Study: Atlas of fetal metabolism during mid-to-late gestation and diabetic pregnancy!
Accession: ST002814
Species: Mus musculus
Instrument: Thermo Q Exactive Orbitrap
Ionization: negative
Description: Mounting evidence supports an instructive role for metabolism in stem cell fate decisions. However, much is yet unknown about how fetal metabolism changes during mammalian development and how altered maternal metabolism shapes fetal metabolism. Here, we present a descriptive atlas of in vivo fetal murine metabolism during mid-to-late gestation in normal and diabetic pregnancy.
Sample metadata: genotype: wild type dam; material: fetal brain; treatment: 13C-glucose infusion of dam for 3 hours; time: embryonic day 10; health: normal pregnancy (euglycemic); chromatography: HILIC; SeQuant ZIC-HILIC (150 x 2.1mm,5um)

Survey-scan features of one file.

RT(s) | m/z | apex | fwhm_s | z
958 | 183.0300 | 8.1e4 | 28 | -
958 | 290.0288 | 3.9e4 | 176 | -
958 | 94.9691 | 2.0e4 | 28 | -
958 | 248.9271 | 2.0e4 | 52 | -
958 | 189.9577 | 1.6e4 | 147 | -
958 | 316.0442 | 1.2e4 | 88 | -
958 | 94.9761 | 1.1e4 | 35 | -
958 | 220.8864 | 9.8e3 | 56 | -
958 | 260.8793 | 8.2e3 | 24 | -
962 | 184.8953 | 2.0e4 | 52 | -
962 | 344.8523 | 1.8e4 | 45 | -
962 | 312.8755 | 1.4e4 | 52 | -
962 | 410.8234 | 1.2e4 | 38 | -
962 | 229.9503 | 1.2e4 | 59 | -
962 | 356.0002 | 1.1e4 | 59 | -
962 | 304.8601 | 1.1e4 | 112 | -
962 | 415.8436 | 1.0e4 | 66 | -
962 | 464.8103 | 9.0e3 | 21 | -
962 | 296.8820 | 8.7e3 | 63 | -
962 | 208.9530 | 7.9e3 | 63 | -
962 | 235.1809 | 7.8e3 | 116 | -
965 | 204.9123 | 1.5e5 | 56 | -
965 | 294.9110 | 4.1e4 | 73 | -
965 | 276.9009 | 2.6e4 | 77 | -
965 | 342.8722 | 2.2e4 | 45 | -
965 | 442.8310 | 1.6e4 | 31 | -
965 | 118.0077 | 1.4e4 | 137 | -
965 | 343.8702 | 1.4e4 | 21 | -
965 | 542.7898 | 1.3e4 | 42 | -
965 | 450.8160 | 1.2e4 | 35 | -
965 | 258.9473 | 1.1e4 | 56 | -
965 | 326.8507 | 8.7e3 | 21 | -
965 | 193.1070 | 8.7e3 | 234 | -
969 | 246.9293 | 1.1e5 | 63 | -
969 | 182.9906 | 8.0e4 | 38 | -
969 | 262.9073 | 5.3e4 | 59 | -
969 | 234.9442 | 3.9e4 | 52 | -
969 | 306.8968 | 3.8e4 | 70 | -
969 | 206.9365 | 2.4e4 | 190 | -
969 | 260.9230 | 2.3e4 | 56 | -
